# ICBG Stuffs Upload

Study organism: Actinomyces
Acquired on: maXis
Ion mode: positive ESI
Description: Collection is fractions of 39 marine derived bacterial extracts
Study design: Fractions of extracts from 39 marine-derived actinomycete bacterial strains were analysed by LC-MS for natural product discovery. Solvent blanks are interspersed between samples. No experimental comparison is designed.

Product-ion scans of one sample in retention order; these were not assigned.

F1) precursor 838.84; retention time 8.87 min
    75.55	76
    119.33	86
    157.89	79
    158.96	207
    167.01	80
    207.90	85
    226.95	999
    227.95	116
    230.17	73
    245.64	71
    294.94	103
    338.20	79
    357.19	74
    362.92	275
    405.91	73
    430.91	222
    452.80	73
    464.96	79
    552.43	70
    638.78	70
    644.16	74
    838.59	210

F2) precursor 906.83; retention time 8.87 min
    81.06	111
    154.84	88
    158.97	155
    159.97	92
    181.52	105
    226.95	999
    228.96	141
    265.96	118
    270.67	99
    294.94	292
    299.06	109
    362.92	319
    363.93	122
    430.92	321
    498.91	124
    527.40	90
    566.90	122
    569.49	94
    619.37	101
    689.78	94
    755.48	90
    875.14	92

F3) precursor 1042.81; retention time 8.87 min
    138.50	175
    152.29	147
    156.99	137
    158.97	390
    226.92	200
    226.95	999
    227.95	225
    231.07	131
    262.95	137
    294.94	309
    332.20	137
    362.93	219
    363.93	212
    430.91	409
    431.92	197
    465.32	131
    498.90	172
    498.98	178
    567.90	178
    660.81	162
    702.86	131
    932.78	219

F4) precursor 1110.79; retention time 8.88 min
    49.50	201
    82.83	174
    112.78	174
    158.96	434
    191.04	217
    226.95	999
    256.67	237
    294.94	300
    362.93	186
    362.99	257
    388.86	186
    391.30	182
    430.92	466
    434.90	186
    439.00	178
    498.90	213
    522.24	182
    566.88	265
    599.40	174
    741.54	190
    755.69	186
    784.80	178

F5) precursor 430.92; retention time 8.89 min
    83.88	271
    92.84	291
    156.93	245
    158.05	152
    158.96	999
    159.96	245
    162.18	106
    184.88	291
    225.15	324
    226.00	146
    226.94	536
    226.97	596
    234.02	218
    269.11	146
    312.30	218
    319.19	337
    373.23	225
    373.31	377
    429.26	218
    429.31	232
    431.24	265
    431.31	212

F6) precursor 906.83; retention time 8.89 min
    62.52	143
    131.09	126
    158.96	327
    199.59	120
    222.07	118
    226.95	999
    227.95	131
    243.94	148
    289.19	126
    294.94	182
    336.16	131
    360.17	134
    362.92	179
    383.06	123
    389.14	123
    430.91	204
    437.13	118
    558.35	168
    700.76	129
    843.54	118
    872.61	140
    904.63	162

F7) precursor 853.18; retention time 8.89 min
    45.62	209
    158.96	227
    216.92	214
    226.95	999
    227.19	192
    228.95	214
    243.94	314
    362.93	458
    370.91	205
    439.14	214
    456.83	214
    511.25	192
    531.01	192
    625.80	227
    643.40	196
    686.51	222
    690.79	231
    743.71	196
    756.69	262
    810.75	201
    816.08	214
    853.14	205

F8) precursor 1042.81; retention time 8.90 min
    69.22	211
    120.81	195
    155.98	207
    158.96	224
    178.86	191
    211.38	187
    215.03	236
    226.95	999
    227.97	228
    243.95	216
    275.01	187
    293.14	191
    294.93	203
    362.93	410
    375.26	182
    430.92	556
    435.90	199
    498.90	195
    566.90	311
    687.47	207
    703.85	203
    1039.78	211

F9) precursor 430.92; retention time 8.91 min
    54.10	228
    80.73	351
    95.52	351
    113.07	327
    130.08	191
    156.17	197
    158.96	999
    160.96	179
    184.89	197
    226.95	401
    248.96	278
    252.87	185
    311.30	166
    321.15	247
    322.87	191
    347.24	302
    362.16	179
    383.20	284
    429.30	271
    429.33	210
    431.22	259
    431.27	234

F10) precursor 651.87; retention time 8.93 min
    95.26	441
    97.04	386
    107.08	351
    134.09	317
    135.01	289
    135.05	303
    201.09	365
    226.96	999
    238.78	324
    244.91	331
    252.01	303
    327.23	338
    381.19	351
    489.32	310
    508.83	324
    557.44	303
    587.51	331
    648.37	331
    648.92	503
    649.44	365
    649.50	324
    649.78	400

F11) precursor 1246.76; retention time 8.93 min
    70.28	418
    117.84	387
    143.63	356
    158.97	527
    202.98	349
    226.95	999
    243.94	426
    269.88	372
    294.93	550
    302.22	325
    362.93	604
    429.58	333
    430.91	503
    457.62	395
    493.12	333
    566.89	519
    573.22	325
    584.44	356
    598.85	380
    723.81	542
    814.52	395
    983.16	349

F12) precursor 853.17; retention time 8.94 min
    74.01	228
    77.37	228
    158.96	295
    187.13	238
    197.04	248
    226.95	999
    227.95	285
    305.13	233
    313.16	300
    329.24	305
    375.80	264
    379.92	290
    383.90	274
    407.24	238
    420.87	316
    534.84	238
    542.34	321
    572.78	285
    588.32	274
    798.76	305
    807.70	264
    851.54	310

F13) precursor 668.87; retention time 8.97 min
    158.96	587
    160.69	171
    191.07	202
    193.09	167
    225.18	210
    226.95	999
    242.91	179
    261.17	163
    277.18	179
    283.26	202
    311.30	431
    329.25	210
    388.90	206
    430.91	315
    459.43	214
    483.73	171
    537.70	175
    646.11	218
    647.81	202
    654.56	268
    665.00	167
    668.78	190

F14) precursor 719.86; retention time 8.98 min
    77.42	282
    106.95	288
    175.96	288
    189.16	340
    200.09	352
    207.02	282
    226.95	999
    277.18	301
    282.88	320
    301.21	333
    312.88	307
    315.19	282
    384.46	301
    438.30	365
    455.38	301
    503.36	288
    567.42	282
    684.48	410
    687.96	301
    717.14	359
    717.81	327
    719.50	320

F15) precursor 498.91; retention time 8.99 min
    104.08	106
    144.93	151
    158.96	999
    160.97	127
    161.01	172
    162.94	169
    176.97	148
    183.06	190
    193.08	127
    195.06	186
    226.95	264
    227.96	176
    230.93	158
    291.16	123
    383.32	109
    410.12	106
    424.44	176
    444.35	144
    479.38	176
    496.34	165
    496.82	183
    497.34	211

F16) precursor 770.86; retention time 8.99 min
    91.98	61
    158.96	386
    226.95	999
    227.97	68
    277.17	72
    293.13	61
    298.15	76
    303.04	61
    362.92	190
    362.98	64
    363.93	77
    393.44	72
    405.26	84
    430.91	64
    463.18	63
    480.32	73
    559.37	64
    561.48	61
    712.72	61
    768.70	61
    768.99	61
    770.77	64

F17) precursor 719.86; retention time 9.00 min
    70.93	360
    107.97	632
    154.13	360
    158.96	602
    208.10	330
    216.92	411
    226.95	999
    242.92	566
    284.12	323
    311.10	360
    362.92	433
    366.20	345
    369.22	323
    430.91	330
    506.85	330
    583.54	338
    619.42	323
    653.57	433
    697.14	426
    716.80	353
    718.11	338
    720.23	360

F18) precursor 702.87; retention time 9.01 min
    54.78	68
    77.53	82
    108.15	77
    158.96	593
    226.95	999
    227.96	112
    229.01	68
    294.94	78
    362.93	87
    432.32	68
    447.32	69
    500.38	75
    591.37	71
    591.41	75
    592.38	68
    609.74	81
    639.54	69
    678.45	99
    679.10	97
    699.56	90
    700.63	102
    702.75	69

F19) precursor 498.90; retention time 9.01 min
    63.47	164
    85.88	155
    135.00	169
    149.13	164
    151.99	188
    158.96	999
    159.96	192
    161.04	188
    162.94	483
    176.28	188
    184.89	211
    196.54	235
    202.90	206
    226.95	539
    247.17	244
    319.19	216
    320.87	178
    413.37	183
    495.55	235
    496.26	150
    496.29	160
    496.85	272

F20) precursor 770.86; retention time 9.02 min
    82.29	61
    90.98	74
    98.68	69
    99.20	62
    129.06	70
    139.80	65
    158.40	67
    158.96	305
    226.95	999
    227.00	85
    227.95	63
    277.10	61
    294.94	88
    360.96	66
    362.92	133
    516.36	78
    608.38	69
    700.59	73
    702.95	62
    710.34	77
    753.48	75
    770.52	70

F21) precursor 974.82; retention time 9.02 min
    90.98	134
    111.02	129
    158.96	418
    193.03	124
    226.95	999
    227.95	119
    264.32	122
    270.97	129
    294.93	184
    294.94	127
    362.93	726
    363.93	181
    379.20	114
    385.14	129
    430.92	480
    437.27	112
    487.53	149
    498.95	112
    566.89	194
    630.76	124
    635.93	139
    694.00	112

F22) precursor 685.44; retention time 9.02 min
    158.97	279
    162.03	291
    207.11	266
    242.93	279
    270.99	303
    334.84	266
    346.18	266
    362.28	363
    373.25	266
    405.28	321
    442.15	272
    449.32	339
    531.10	266
    546.37	266
    617.65	291
    683.44	418
    683.52	460
    683.62	406
    685.11	297
    685.44	999
    685.53	442
    685.60	339

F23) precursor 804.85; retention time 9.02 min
    118.67	229
    138.58	184
    158.97	690
    198.78	202
    200.94	188
    226.95	999
    248.11	193
    294.94	233
    329.11	211
    334.30	188
    346.86	215
    362.93	322
    387.25	211
    420.82	242
    430.91	363
    442.16	188
    448.86	193
    478.34	188
    502.89	278
    566.91	197
    671.56	193
    802.62	202

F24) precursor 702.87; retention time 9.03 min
    82.26	76
    158.96	865
    177.10	79
    181.82	84
    195.70	73
    210.12	77
    226.95	999
    227.95	127
    230.93	93
    252.87	128
    294.94	72
    298.91	108
    299.20	77
    362.93	144
    403.35	80
    431.29	75
    591.41	114
    646.45	76
    670.96	84
    676.97	72
    700.54	93
    702.98	86

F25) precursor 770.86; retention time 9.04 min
    45.56	74
    48.26	66
    88.48	68
    90.99	77
    137.83	76
    158.96	325
    161.09	65
    226.95	999
    227.00	64
    227.96	80
    294.94	85
    357.15	66
    362.93	305
    366.22	70
    371.16	72
    562.88	65
    695.61	76
    723.44	73
    745.53	69
    767.67	74
    767.71	78
    770.61	86

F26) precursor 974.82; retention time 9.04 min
    52.77	116
    85.56	96
    134.99	105
    141.60	103
    158.96	212
    226.95	999
    227.95	120
    228.95	107
    294.94	371
    299.00	96
    303.57	96
    332.90	111
    334.63	107
    362.93	532
    366.31	103
    388.86	103
    430.35	111
    430.91	298
    483.34	107
    498.90	122
    566.91	156
    971.70	120

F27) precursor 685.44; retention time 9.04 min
    59.86	136
    158.96	291
    175.04	139
    175.95	154
    222.12	133
    226.95	415
    230.93	212
    276.25	130
    295.09	145
    317.19	176
    399.18	154
    402.84	133
    441.30	130
    461.33	154
    480.85	151
    497.27	145
    682.03	191
    683.61	136
    685.36	133
    685.44	999
    685.54	139
    685.62	160

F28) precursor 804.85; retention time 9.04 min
    64.98	269
    78.62	282
    135.00	216
    158.96	722
    179.06	185
    216.92	211
    226.95	999
    232.90	180
    330.24	185
    362.94	242
    421.28	264
    432.90	185
    434.90	185
    475.35	185
    543.80	189
    553.30	194
    586.74	189
    672.42	361
    719.48	189
    759.57	198
    780.16	238
    802.99	194

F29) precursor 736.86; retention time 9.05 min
    54.98	378
    95.08	299
    109.98	268
    123.08	292
    158.97	439
    159.97	274
    175.03	274
    185.20	274
    226.95	999
    362.93	457
    382.29	292
    430.92	457
    445.37	335
    455.37	286
    465.23	426
    535.05	299
    536.47	323
    717.15	299
    732.84	274
    734.54	335
    736.52	372
    736.97	341

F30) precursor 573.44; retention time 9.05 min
    158.96	305
    172.12	343
    217.04	381
    226.94	336
    243.95	320
    254.03	343
    266.88	305
    330.90	313
    331.20	359
    349.19	336
    409.49	381
    416.39	343
    460.43	374
    532.52	336
    536.31	374
    539.32	480
    570.72	404
    571.34	366
    571.40	587
    571.46	465
    571.54	389
    573.43	999
